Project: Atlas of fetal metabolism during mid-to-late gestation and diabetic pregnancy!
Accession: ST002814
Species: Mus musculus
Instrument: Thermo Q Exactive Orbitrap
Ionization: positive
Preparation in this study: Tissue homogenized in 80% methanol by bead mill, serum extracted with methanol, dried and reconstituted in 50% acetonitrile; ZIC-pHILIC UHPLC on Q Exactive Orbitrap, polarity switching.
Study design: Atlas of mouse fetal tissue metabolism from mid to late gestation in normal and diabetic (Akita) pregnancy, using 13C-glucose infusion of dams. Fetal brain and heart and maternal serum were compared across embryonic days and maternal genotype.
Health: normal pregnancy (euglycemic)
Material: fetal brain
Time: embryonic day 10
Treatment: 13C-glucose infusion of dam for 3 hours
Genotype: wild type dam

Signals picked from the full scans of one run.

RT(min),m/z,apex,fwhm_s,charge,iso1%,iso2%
5.16,139.050,1.2e5,25,-,-,-
5.16,147.076,7.7e4,31,-,-,-
5.16,132.065,5.9e4,22,-,-,-
5.16,239.007,4.6e4,25,-,-,-
5.16,205.063,4.1e4,22,-,-,-
5.16,182.048,3.9e4,19,-,-,-
5.16,245.160,3.8e4,28,-,-,-
5.16,409.171,3.7e4,19,-,-,-
5.16,217.179,3.6e4,53,-,-,-
5.16,443.227,3.2e4,19,-,-,-
5.16,353.190,3.1e4,16,-,-,-
5.21,261.143,3.3e5,31,1,13,-
5.21,350.102,3.0e5,19,1,14,-
5.21,332.145,2.4e5,22,1,14,-
5.21,423.077,1.7e5,25,1,13,-
5.21,212.058,9.4e4,35,-,-,-
5.21,114.055,6.1e4,25,-,-,-
5.21,164.066,4.6e4,56,-,-,-
5.21,180.159,4.6e4,69,-,-,-
5.21,134.081,4.0e4,31,-,-,-
5.21,308.159,3.4e4,19,-,-,-
5.21,186.123,3.2e4,31,-,-,-
5.21,146.027,3.0e4,25,-,-,-
5.21,235.117,2.7e4,44,-,-,-
5.21,178.086,2.5e4,12,-,-,-
5.21,299.099,2.3e4,25,-,-,-
5.21,450.094,2.1e4,25,-,-,-
5.21,207.123,2.1e4,34,-,-,-
5.21,208.091,2.1e4,12,-,-,-
5.21,146.072,2.0e4,28,-,-,-
5.21,202.107,1.9e4,22,-,-,-
5.26,434.120,2.8e5,28,-,-,-
5.26,295.128,2.5e5,28,1,14,-
5.26,192.159,1.8e5,12,-,-,-
5.26,218.078,1.7e5,25,-,-,-
5.26,212.111,1.1e5,12,-,-,-
5.26,152.047,1.1e5,191,-,-,-
5.26,164.091,8.6e4,81,-,-,-
5.26,401.096,8.5e4,16,-,-,-
5.26,162.112,6.1e4,34,-,-,-
5.26,448.181,5.9e4,19,-,-,-
5.26,245.015,5.4e4,31,-,-,-
5.26,371.156,4.8e4,22,-,-,-
5.26,327.007,4.5e4,66,-,-,-
5.26,139.017,4.4e4,38,-,-,-
5.26,301.010,3.5e4,22,-,-,-
5.26,123.055,3.0e4,38,-,-,-
5.26,308.090,3.0e4,38,-,-,-
5.26,656.145,3.0e4,16,-,-,-
5.26,426.185,2.8e4,19,-,-,-
5.26,143.081,2.6e4,38,-,-,-
5.26,191.110,2.5e4,38,-,-,-
5.26,110.071,2.2e4,41,-,-,-
5.26,472.230,1.9e4,16,-,-,-
5.32,194.048,3.1e5,25,1,10,-
5.32,304.114,1.7e5,19,-,-,-
5.32,445.059,6.2e4,25,-,-,-
5.32,212.075,5.9e4,16,-,-,-
5.32,212.117,5.6e4,22,-,-,-
5.32,266.122,4.3e4,28,-,-,-
5.32,199.063,4.1e4,25,-,-,-
5.32,325.159,3.4e4,25,-,-,-
5.32,466.118,3.2e4,16,-,-,-
5.32,190.049,3.1e4,47,-,-,-
5.32,192.050,3.0e4,31,-,-,-
5.32,342.201,2.8e4,38,-,-,-
5.32,216.029,2.3e4,32,-,-,-
5.32,203.183,1.9e4,28,-,-,-
5.32,113.060,1.7e4,31,-,-,-
5.37,455.179,2.8e5,28,1,20,-
5.37,222.096,2.6e5,31,-,-,-
5.37,212.111,2.0e5,15,-,-,-
5.37,444.136,1.8e5,19,1,21,-
5.37,192.086,1.7e5,25,1,17,-
5.37,212.105,1.2e5,32,-,-,-
5.37,213.094,9.9e4,47,-,-,-
5.37,158.044,9.4e4,19,-,-,-
5.37,258.119,9.0e4,28,-,-,-
5.37,359.183,5.5e4,22,-,-,-
5.37,348.140,5.1e4,19,-,-,-
5.37,322.160,4.1e4,15,-,-,-
5.37,188.128,3.9e4,60,-,-,-
5.37,195.096,3.8e4,19,-,-,-
5.37,166.107,3.5e4,47,-,-,-
5.37,278.133,3.2e4,19,-,-,-
5.37,159.065,2.9e4,28,-,-,-
5.37,238.127,2.3e4,25,-,-,-
5.37,391.181,2.3e4,12,-,-,-
5.37,230.113,2.1e4,34,-,-,-
5.37,232.117,1.8e4,28,-,-,-
5.37,172.109,1.5e4,28,-,-,-
5.42,247.102,7.0e4,28,-,-,-
5.42,490.186,5.3e4,19,1,44,-
5.42,260.069,4.4e4,22,-,-,-
5.42,212.053,4.0e4,25,-,-,-
5.42,245.089,3.8e4,28,-,-,-
5.42,249.108,3.7e4,28,-,-,-
5.42,193.118,3.3e4,22,-,-,-
5.42,282.082,2.6e4,15,-,-,-
5.42,246.181,2.5e4,22,-,-,-
5.42,492.194,2.4e4,15,-,-,-
5.42,281.112,2.3e4,28,-,-,-
5.42,784.580,2.1e4,41,-,-,-
5.42,214.119,2.0e4,22,-,-,-
5.42,133.079,1.9e4,12,-,-,-
5.42,759.568,1.9e4,25,-,-,-
5.42,223.074,1.8e4,19,-,-,-
5.42,215.102,1.8e4,22,-,-,-
5.42,100.051,1.6e4,12,-,-,-
5.42,119.055,1.6e4,19,-,-,-
5.47,217.067,2.2e5,31,1,11,-
5.47,212.084,1.6e5,44,-,-,-
5.47,312.164,1.5e5,22,1,16,15
5.47,292.149,1.3e5,19,1,13,-
5.47,339.175,1.1e5,22,-,-,-
5.47,224.112,9.6e4,31,-,-,-
5.47,212.176,7.5e4,53,-,-,-
5.47,215.094,7.3e4,50,-,-,-
5.47,244.079,7.2e4,37,-,-,-
5.47,164.073,6.6e4,22,-,-,-
5.47,212.081,6.6e4,44,-,-,-
5.47,212.070,5.3e4,16,-,-,-
5.47,218.113,4.7e4,28,-,-,-
5.47,238.074,4.1e4,19,-,-,-
5.47,257.148,4.1e4,60,-,-,-
5.47,186.076,3.7e4,28,-,-,-
5.47,395.104,3.6e4,25,-,-,-
5.47,396.107,3.2e4,15,-,-,-
5.47,182.102,2.8e4,19,-,-,-
5.47,127.050,2.7e4,19,-,-,-
5.47,246.133,2.4e4,41,-,-,-
5.47,244.134,2.2e4,15,-,-,-
5.47,188.091,2.0e4,22,-,-,-
5.47,74.097,1.9e4,28,-,-,-
5.52,356.216,2.3e5,25,1,16,-
5.52,266.074,2.0e5,34,1,13,-
5.52,272.088,1.9e5,19,-,-,-
5.52,155.010,1.9e5,28,-,-,-
5.52,194.102,1.4e5,37,-,-,-
5.52,172.036,8.4e4,25,-,-,-
5.52,159.112,6.7e4,51,-,-,-
5.52,176.992,6.1e4,31,-,-,-
5.52,277.084,5.6e4,25,-,-,-
5.52,197.053,5.0e4,28,-,-,-
5.52,228.122,5.0e4,217,-,-,-
5.52,282.048,3.9e4,28,-,-,-
5.52,330.130,3.8e4,13,-,-,-
5.52,430.253,3.2e4,19,-,-,-
5.52,245.076,3.1e4,22,-,-,-
5.52,152.037,2.8e4,22,-,-,-
5.52,177.086,2.7e4,22,-,-,-
5.52,244.117,2.7e4,34,-,-,-
5.52,457.187,2.5e4,35,-,-,-
5.52,147.047,2.4e4,16,-,-,-
5.52,365.205,2.1e4,47,-,-,-
5.52,240.107,2.0e4,16,-,-,-
5.52,198.123,2.0e4,28,-,-,-
5.52,304.149,2.0e4,16,-,-,-
5.52,394.180,1.7e4,35,-,-,-
5.58,73.085,9.1e4,22,-,-,-
5.58,733.252,6.6e4,25,1,57,-
5.58,395.141,6.1e4,16,-,-,-
5.58,196.096,4.7e4,28,-,-,-
5.58,500.295,4.5e4,28,-,-,-
5.58,162.049,3.3e4,19,-,-,-
5.58,373.170,3.3e4,13,-,-,-
5.58,196.063,2.9e4,19,-,-,-
5.58,399.356,2.9e4,19,-,-,-
5.58,388.079,2.0e4,19,-,-,-
5.58,72.088,1.9e4,13,-,-,-
5.58,135.066,1.9e4,34,-,-,-
5.63,267.058,2.3e5,25,1,10,-
5.63,352.170,1.6e5,16,-,-,-
5.63,212.011,9.1e4,53,-,-,-
5.63,616.174,8.6e4,81,1,46,-
5.63,269.134,8.3e4,16,-,-,-
5.63,400.113,7.7e4,25,-,-,-
5.63,341.173,7.5e4,25,-,-,-
5.63,413.176,5.4e4,16,-,-,-
5.63,170.117,3.9e4,29,-,-,-
5.63,482.153,3.9e4,16,-,-,-
5.63,84.081,3.8e4,19,-,-,-
5.63,384.178,3.1e4,28,-,-,-
5.63,154.049,3.0e4,16,-,-,-
5.63,374.212,3.0e4,16,-,-,-
5.63,168.068,3.0e4,38,-,-,-
5.63,478.145,2.9e4,19,-,-,-
5.63,212.123,2.7e4,19,-,-,-
5.63,281.135,2.4e4,13,-,-,-
5.63,255.119,2.3e4,13,-,-,-
5.68,70.065,2.4e5,13,-,-,-
5.68,119.083,1.7e5,19,-,-,-
5.68,235.092,7.9e4,25,-,-,-
5.68,171.089,5.9e4,29,-,-,-
5.68,212.014,5.1e4,44,-,-,-
5.68,252.118,3.0e4,19,-,-,-
5.68,103.050,2.8e4,13,-,-,-
5.68,198.974,2.3e4,22,-,-,-
5.73,116.051,2.0e5,31,-,-,-
5.73,359.154,1.8e5,16,-,-,-
5.73,166.072,7.1e4,22,-,-,-
5.73,216.122,7.0e4,25,-,-,-
5.73,273.048,6.9e4,32,-,-,-
5.73,250.139,4.5e4,13,-,-,-
5.73,316.114,4.0e4,13,-,-,-
5.73,245.149,3.5e4,16,-,-,-
5.73,448.084,2.6e4,34,-,-,-
5.78,257.073,2.0e5,29,-,-,-
5.78,267.119,1.8e5,22,-,-,-
5.78,350.154,1.0e5,16,-,-,-
5.78,786.161,7.8e4,16,-,-,-
5.78,270.073,7.7e4,16,-,-,-
5.78,337.159,6.5e4,34,-,-,-
5.78,477.160,3.8e4,35,-,-,-
5.78,321.141,3.1e4,16,-,-,-
5.78,468.161,3.1e4,19,-,-,-
5.78,152.128,3.0e4,56,-,-,-
5.78,185.164,2.8e4,22,-,-,-
5.84,354.201,1.9e5,31,-,-,-
5.84,381.179,1.3e5,22,-,-,-
5.84,731.237,1.3e5,22,1,47,-
5.84,309.146,1.1e5,31,-,-,-
5.84,174.038,1.1e5,28,-,-,-
5.84,244.128,7.3e4,32,-,-,-
5.84,498.279,7.0e4,22,-,-,-
5.84,245.124,4.6e4,13,-,-,-
5.84,483.228,3.5e4,13,-,-,-
5.89,286.175,1.7e5,34,-,-,-
5.89,139.056,7.8e4,25,-,-,-
5.89,155.042,6.4e4,22,-,-,-
5.89,368.166,6.4e4,19,-,-,-
5.89,203.102,5.7e4,32,-,-,-
5.95,387.142,1.4e5,19,-,-,-
5.95,211.105,1.3e5,22,-,-,-
5.95,253.115,1.2e5,22,-,-,-
5.95,226.044,1.0e5,28,-,-,-
5.95,147.044,1.0e5,22,-,-,-
5.95,232.131,9.5e4,25,-,-,-
5.95,117.040,8.4e4,25,-,-,-
5.95,123.040,8.2e4,91,-,-,-
5.95,225.087,6.5e4,12,-,-,-
5.95,227.138,6.3e4,16,-,-,-
5.95,409.124,5.6e4,19,-,-,-
5.95,440.205,3.5e4,19,-,-,-
6.00,248.123,2.8e5,25,1,15,-
6.00,115.050,2.3e5,31,-,-,-
6.00,272.079,2.2e5,31,-,-,-
6.00,120.084,2.0e5,25,-,-,-
6.00,279.100,1.8e5,22,-,-,-
6.00,119.049,1.1e5,22,-,-,-
6.00,260.196,9.4e4,19,-,-,-
6.00,445.163,9.2e4,28,-,-,-
6.00,123.044,8.4e4,25,-,-,-
6.00,160.034,7.6e4,28,-,-,-
6.00,343.233,6.6e4,19,-,-,-
6.00,219.133,5.9e4,31,-,-,-
6.00,90.055,4.7e4,22,-,-,-
6.00,355.204,3.9e4,22,-,-,-
6.05,350.100,2.9e5,19,-,-,-
6.05,161.091,2.2e5,25,-,-,-
6.05,371.112,1.9e5,22,-,-,-
6.05,204.063,1.1e5,22,-,-,-
6.05,372.082,9.3e4,22,-,-,-
6.05,297.143,8.9e4,12,-,-,-
6.05,254.123,8.7e4,19,-,-,-
6.05,284.098,8.1e4,19,-,-,-
6.05,393.167,7.5e4,22,-,-,-
6.05,220.036,5.5e4,15,-,-,-
6.05,146.165,4.6e4,28,-,-,-
6.05,101.071,4.2e4,208,-,-,-
6.10,143.081,2.4e5,24,-,-,-
6.10,71.069,1.7e5,25,-,-,-
6.10,157.097,1.3e5,44,-,-,-
6.10,198.088,1.1e5,19,-,-,-
6.10,154.026,9.7e4,22,-,-,-
6.15,200.058,1.6e5,18,-,-,-
6.15,411.144,1.0e5,15,-,-,-
6.15,330.168,4.1e4,75,-,-,-
6.20,188.034,3.0e5,21,-,-,-
6.20,160.186,2.2e5,25,-,-,-
6.20,250.144,1.9e5,15,-,-,-
6.20,273.122,1.9e5,19,-,-,-
6.20,386.097,7.0e4,12,-,-,-
6.20,139.018,5.2e4,28,-,-,-
6.25,160.139,2.4e5,25,-,-,-
6.25,213.063,2.3e5,15,-,-,-
6.25,203.139,2.2e5,22,-,-,-
6.25,364.115,1.6e5,25,-,-,-
6.25,247.128,1.6e5,34,-,-,-
6.25,163.137,1.5e5,22,-,-,-
6.25,85.028,8.2e4,15,-,-,-
6.25,471.160,7.8e4,28,-,-,-
6.30,105.074,1.9e5,43,-,-,-
6.30,161.130,1.7e5,25,-,-,-
6.30,163.091,1.6e5,22,-,-,-
6.30,172.132,1.1e5,71,-,-,-
6.30,122.090,1.0e5,31,-,-,-
6.30,276.047,6.2e4,19,-,-,-
6.30,349.206,5.8e4,12,-,-,-
6.30,103.039,4.0e4,22,-,-,-
6.35,160.112,2.1e5,19,-,-,-
6.41,122.096,3.2e5,31,-,-,-
6.41,162.095,2.7e5,31,-,-,-
6.41,161.947,1.8e5,19,-,-,-
6.41,368.130,1.1e5,16,-,-,-
6.41,122.063,9.3e4,31,-,-,-
6.41,144.101,9.1e4,25,-,-,-
6.41,102.091,8.8e4,25,-,-,-
6.41,150.058,6.8e4,31,-,-,-
6.41,112.076,4.8e4,13,-,-,-
6.46,144.063,3.1e5,19,-,-,-
6.46,315.157,2.1e5,31,-,-,-
6.46,359.165,1.8e5,19,-,-,-
6.46,596.214,8.7e4,13,-,-,-
6.46,152.127,3.9e4,28,-,-,-
6.51,269.038,1.8e5,19,-,-,-
6.51,262.127,1.1e5,19,-,-,-
6.51,353.154,9.3e4,28,-,-,-
6.51,236.149,8.6e4,16,-,-,-
6.51,276.195,3.8e4,13,-,-,-
6.56,168.076,2.1e5,19,-,-,-
6.56,341.154,1.6e5,13,-,-,-
6.56,307.058,1.1e5,22,-,-,-
6.56,212.011,1.1e5,28,-,-,-
6.56,259.091,9.9e4,16,-,-,-
6.56,380.110,9.7e4,12,-,-,-
6.56,183.043,9.5e4,22,-,-,-
6.56,204.086,8.5e4,28,-,-,-
6.56,334.138,8.1e4,16,-,-,-
6.56,254.068,7.0e4,16,-,-,-
6.56,344.088,6.9e4,16,-,-,-
6.56,330.128,5.9e4,16,-,-,-
6.56,250.073,5.7e4,16,-,-,-
6.56,195.122,3.8e4,34,-,-,-
6.56,760.580,2.7e4,28,-,-,-
6.56,215.163,2.7e4,31,-,-,-
6.56,329.004,2.3e4,31,-,-,-
6.62,180.086,2.9e5,22,-,-,-
6.62,289.048,2.4e5,22,-,-,-
6.62,198.097,2.0e5,16,-,-,-
6.62,199.036,2.0e5,16,-,-,-
6.62,154.049,1.8e5,19,-,-,-
6.62,230.041,1.5e5,19,-,-,-
6.62,213.015,1.2e5,19,-,-,-
6.62,144.065,9.0e4,56,-,-,-
6.62,222.096,6.9e4,25,-,-,-
6.62,272.133,6.7e4,19,-,-,-
6.62,184.060,5.2e4,16,-,-,-
6.62,166.086,4.5e4,28,-,-,-
6.62,718.018,4.3e4,22,-,-,-
6.62,248.112,3.7e4,19,-,-,-
6.62,209.201,3.5e4,22,-,-,-
6.62,365.205,2.4e4,25,-,-,-
6.67,210.060,2.7e5,16,-,-,-
6.67,707.073,1.9e5,16,-,-,-
6.67,338.049,1.7e5,16,-,-,-
6.67,308.090,1.3e5,25,-,-,-
6.67,167.048,1.1e5,16,-,-,-
6.67,446.052,8.4e4,16,-,-,-
6.67,179.040,8.0e4,16,-,-,-
6.67,499.055,7.7e4,16,-,-,-
6.67,79.451,6.5e4,13,-,-,-
6.67,383.216,5.1e4,47,-,-,-
6.67,574.092,4.9e4,22,-,-,-
6.67,80.948,2.9e4,16,-,-,-
6.67,246.133,2.6e4,22,-,-,-
6.67,143.106,2.0e4,25,-,-,-
6.67,141.113,2.0e4,28,-,-,-
6.72,231.097,2.6e5,31,1,17,-
6.72,159.051,2.4e5,12,-,-,-
6.72,189.106,2.4e5,12,-,-,-
6.72,274.091,2.0e5,15,-,-,-
6.72,165.075,2.0e5,12,-,-,-
6.72,178.070,2.0e5,15,-,-,-
6.72,212.059,1.9e5,25,-,-,-
6.72,192.050,1.6e5,22,-,-,-
6.72,340.046,1.5e5,16,-,-,-
6.72,292.102,1.4e5,15,-,-,-
6.72,212.073,1.2e5,25,-,-,-
6.72,721.052,1.1e5,16,-,-,-
6.72,332.074,1.1e5,25,-,-,-
6.72,212.131,1.0e5,28,-,-,-
6.72,212.118,1.0e5,9,-,-,-
6.72,147.065,9.5e4,16,-,-,-
6.72,360.138,9.4e4,22,-,-,-
6.72,120.057,9.1e4,9,-,-,-
6.72,135.066,9.1e4,25,-,-,-
6.72,177.043,8.9e4,16,-,-,-
6.72,336.052,8.9e4,13,-,-,-
6.72,79.229,8.8e4,16,-,-,-
6.72,212.080,8.7e4,22,-,-,-
6.72,212.136,8.0e4,19,-,-,-
6.72,186.096,8.0e4,12,-,-,-
6.72,444.055,7.4e4,13,-,-,-
6.72,206.133,7.1e4,12,-,-,-
6.72,342.043,7.0e4,19,-,-,-
6.72,220.063,6.2e4,22,-,-,-
6.72,346.053,6.2e4,16,-,-,-
6.72,252.107,6.2e4,19,-,-,-
6.72,242.122,6.1e4,16,-,-,-
